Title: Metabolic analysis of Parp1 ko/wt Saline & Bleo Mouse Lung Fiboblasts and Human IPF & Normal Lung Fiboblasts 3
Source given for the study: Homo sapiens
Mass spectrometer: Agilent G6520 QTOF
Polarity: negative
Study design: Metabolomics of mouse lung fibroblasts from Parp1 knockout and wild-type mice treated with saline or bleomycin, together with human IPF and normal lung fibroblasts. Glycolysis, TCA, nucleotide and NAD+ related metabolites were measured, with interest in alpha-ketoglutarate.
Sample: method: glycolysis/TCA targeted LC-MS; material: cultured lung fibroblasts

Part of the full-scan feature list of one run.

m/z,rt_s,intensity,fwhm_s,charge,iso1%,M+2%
858.983,13,7.4e2,22,-,-,-
232.921,15,1.0e3,8,-,-,-
757.984,16,8.6e2,9,-,-,-
116.968,18,1.6e3,9,-,-,-
150.934,18,1.4e3,22,-,-,-
724.491,18,7.6e2,23,-,-,-
417.070,24,8.5e2,35,-,-,-
725.497,25,7.7e2,9,-,-,-
274.051,26,1.0e3,6,-,-,-
152.933,27,8.5e2,48,-,-,-
235.179,30,8.7e2,26,-,-,-
274.051,31,1.2e3,51,-,-,-
199.168,31,8.1e2,36,-,-,-
725.508,31,7.1e2,18,-,-,-
345.086,31,7.1e2,13,-,-,-
116.970,32,1.5e3,97,-,-,-
984.988,32,7.3e2,29,-,-,-
195.905,34,9.2e2,37,-,-,-
709.942,35,7.5e2,93,-,-,-
223.022,35,7.4e2,12,-,-,-
298.998,35,7.2e2,17,-,-,-
858.970,36,7.1e2,7,-,-,-
183.002,40,7.2e2,8,-,-,-
725.504,41,1.0e3,52,-,-,-
325.011,41,7.9e2,9,-,-,-
151.053,42,7.5e2,14,-,-,-
248.042,43,1.4e3,29,-,-,-
271.085,43,8.0e2,32,-,-,-
129.091,44,1.1e3,39,-,-,-
715.971,45,1.3e3,15,-,-,-
299.002,45,9.7e2,7,-,-,-
999.014,45,8.8e2,49,-,-,-
968.997,45,8.0e2,40,-,-,-
210.930,46,1.1e3,24,-,-,-
174.990,46,9.8e2,10,-,-,-
305.021,47,7.9e2,21,-,-,-
724.489,48,8.5e2,24,2,89,-
684.602,48,7.1e2,15,-,-,-
284.264,49,1.5e3,10,-,-,-
171.137,52,1.7e3,37,-,-,-
235.178,52,9.3e2,33,-,-,-
242.175,54,7.6e2,11,-,-,-
417.069,56,8.8e2,5,-,-,-
325.008,56,7.6e2,9,-,-,-
299.001,57,9.6e2,18,-,-,-
593.978,57,8.1e2,29,-,-,-
176.893,57,7.1e2,7,-,-,-
177.039,59,9.2e2,38,-,-,-
316.062,60,7.3e2,32,-,-,-
481.963,61,7.8e2,16,-,-,-
248.043,62,1.5e3,17,-,-,-
250.979,62,7.4e2,15,-,-,-
195.903,62,7.0e2,27,-,-,-
208.069,64,1.6e3,22,-,-,-
152.933,64,1.0e3,25,-,-,-
223.021,64,8.8e2,15,-,-,-
305.018,64,8.6e2,41,-,-,-
345.086,64,7.5e2,28,-,-,-
724.485,66,1.0e3,29,-,-,-
684.607,67,7.0e2,19,-,-,-
193.051,68,1.8e3,10,-,-,-
232.925,68,9.3e2,63,-,-,-
269.245,71,8.8e2,30,-,-,-
723.980,73,7.7e2,16,-,-,-
261.056,75,3.2e3,72,1,21,-
858.976,75,7.9e2,45,-,-,-
171.101,76,1.2e3,56,-,-,-
235.177,77,7.6e2,13,-,-,-
269.250,79,7.4e2,5,-,-,-
209.068,80,8.5e2,69,-,-,-
684.600,80,7.8e2,11,-,-,-
248.044,81,1.2e3,20,-,-,-
274.052,81,1.1e3,19,-,-,-
325.012,81,9.6e2,23,-,-,-
263.054,82,1.2e3,13,-,-,-
129.091,82,1.0e3,61,-,-,-
232.926,83,9.4e2,10,-,-,-
284.266,84,1.5e3,20,-,-,-
210.929,84,1.3e3,33,-,-,-
150.934,86,1.3e3,67,-,-,-
299.002,86,7.6e2,9,-,-,-
265.144,86,7.1e2,27,-,-,-
253.217,87,1.2e3,35,-,-,-
357.930,87,1.0e3,51,-,-,-
195.905,87,8.7e2,36,-,-,-
593.973,87,7.8e2,26,-,-,-
305.247,87,7.1e2,46,-,-,-
130.087,87,7.0e2,57,-,-,-
183.005,89,8.7e2,54,-,-,-
269.245,89,8.0e2,12,-,-,-
171.137,90,2.0e3,23,-,-,-
208.071,90,1.8e3,97,-,-,-
248.042,90,8.6e2,19,-,-,-
999.021,90,7.3e2,14,-,-,-
1019.220,92,1.7e3,10,-,-,-
679.511,92,1.2e3,10,-,-,-
945.199,93,3.2e3,12,1,53,30
235.180,93,9.0e2,19,-,-,-
651.500,94,9.2e2,9,-,-,-
699.513,94,8.7e2,9,-,-,-
703.547,95,2.1e3,9,-,-,-
1007.997,95,1.5e3,50,-,-,-
715.973,95,1.1e3,55,-,-,-
675.509,95,1.1e3,6,1,43,58
243.054,95,9.7e2,4,-,-,-
158.082,95,9.7e2,10,-,-,-
999.011,95,8.9e2,14,-,-,-
704.564,95,8.8e2,8,-,-,-
653.532,95,8.5e2,8,-,-,-
701.531,95,8.3e2,7,1,50,-
800.156,95,7.9e2,10,-,-,-
796.022,96,1.1e3,101,-,-,-
650.124,97,1.7e3,11,1,40,-
725.141,97,1.4e3,12,-,-,-
729.139,97,1.1e3,7,1,53,49
149.120,97,1.0e3,12,-,-,-
655.122,97,8.6e2,6,-,-,-
301.032,97,8.5e2,8,-,-,-
757.980,97,8.2e2,36,-,-,-
341.069,97,8.0e2,5,-,-,-
1020.214,97,7.5e2,12,-,-,-
447.065,98,2.5e3,10,1,39,31
357.014,98,2.1e3,10,-,-,-
570.464,98,1.7e3,8,1,48,-
680.561,98,1.5e3,9,-,-,-
586.496,98,1.4e3,7,1,44,58
445.082,98,1.1e3,10,-,-,-
501.087,98,1.0e3,22,-,-,-
242.177,98,8.9e2,26,-,-,-
576.106,98,8.9e2,10,1,49,-
581.096,98,7.5e2,8,1,59,54
439.302,98,7.4e2,10,-,-,-
358.011,98,7.2e2,8,-,-,-
682.581,99,1.5e3,11,1,54,-
375.039,99,1.2e3,11,-,-,-
267.057,99,9.7e2,8,-,-,-
521.081,99,7.7e2,6,-,-,-
505.049,99,7.4e2,8,-,-,-
431.031,100,1.4e3,11,-,-,-
143.107,100,1.3e3,30,-,-,-
433.069,100,1.2e3,12,1,45,-
91.109,100,9.1e2,11,-,-,-
224.163,100,8.2e2,7,-,-,-
465.322,100,7.4e2,4,-,-,-
205.159,100,7.2e2,4,-,-,-
285.100,101,3.0e3,102,-,-,-
415.306,101,2.4e3,7,-,-,-
844.570,101,1.4e3,9,-,-,-
413.283,101,1.4e3,5,-,-,-
843.555,101,1.3e3,6,-,-,-
463.302,101,1.2e3,6,-,-,-
603.959,101,8.8e2,53,-,-,-
174.991,101,7.4e2,8,-,-,-
814.526,101,7.1e2,6,-,-,-
193.053,102,2.1e3,43,-,-,-
870.585,102,7.1e2,6,-,-,-
788.537,103,1.0e3,7,-,-,-
129.092,103,9.1e2,7,-,-,-
199.168,103,7.7e2,47,-,-,-
249.037,105,1.7e3,5,-,-,-
173.956,105,7.5e2,16,-,-,-
177.038,106,1.0e3,11,-,-,-
259.023,106,9.0e2,9,-,-,-
192.958,106,7.9e2,6,-,-,-
271.085,106,7.8e2,44,-,-,-
679.511,107,7.7e2,5,-,-,-
590.309,108,7.9e2,9,-,-,-
560.329,109,2.2e3,15,1,48,-
780.028,109,1.4e3,59,-,-,-
529.290,109,8.3e2,14,-,-,-
502.272,109,7.4e2,7,-,-,-
154.946,110,1.9e3,20,-,-,-
604.319,110,9.6e2,6,-,-,-
826.558,110,9.1e2,12,-,-,-
553.331,110,7.7e2,15,-,-,-
540.345,110,7.5e2,9,-,-,-
480.307,111,2.7e3,15,-,-,-
409.234,111,1.4e3,13,1,35,-
282.997,111,1.1e3,26,-,-,-
374.049,112,2.0e3,11,-,-,-
528.288,112,1.7e3,18,-,-,-
431.033,112,1.6e3,34,-,-,-
375.041,112,1.4e3,20,-,-,-
508.338,112,1.2e3,14,-,-,-
605.334,112,9.5e2,13,-,-,-
568.361,112,8.6e2,10,-,-,-
401.037,112,7.3e2,13,-,-,-
578.339,113,3.1e3,37,1,38,-
526.314,113,9.1e2,10,-,-,-
729.137,113,8.6e2,12,-,-,-
576.103,113,7.5e2,11,-,-,-
626.340,113,7.3e2,15,-,-,-
1062.016,114,2.3e3,26,-,-,-
602.342,114,2.1e3,38,1,41,-
552.328,114,2.0e3,41,-,-,-
650.121,114,1.8e3,10,1,37,-
655.122,114,1.1e3,10,-,-,-
481.306,114,8.2e2,17,-,-,-
432.031,114,7.8e2,11,-,-,-
721.476,114,7.7e2,7,-,-,-
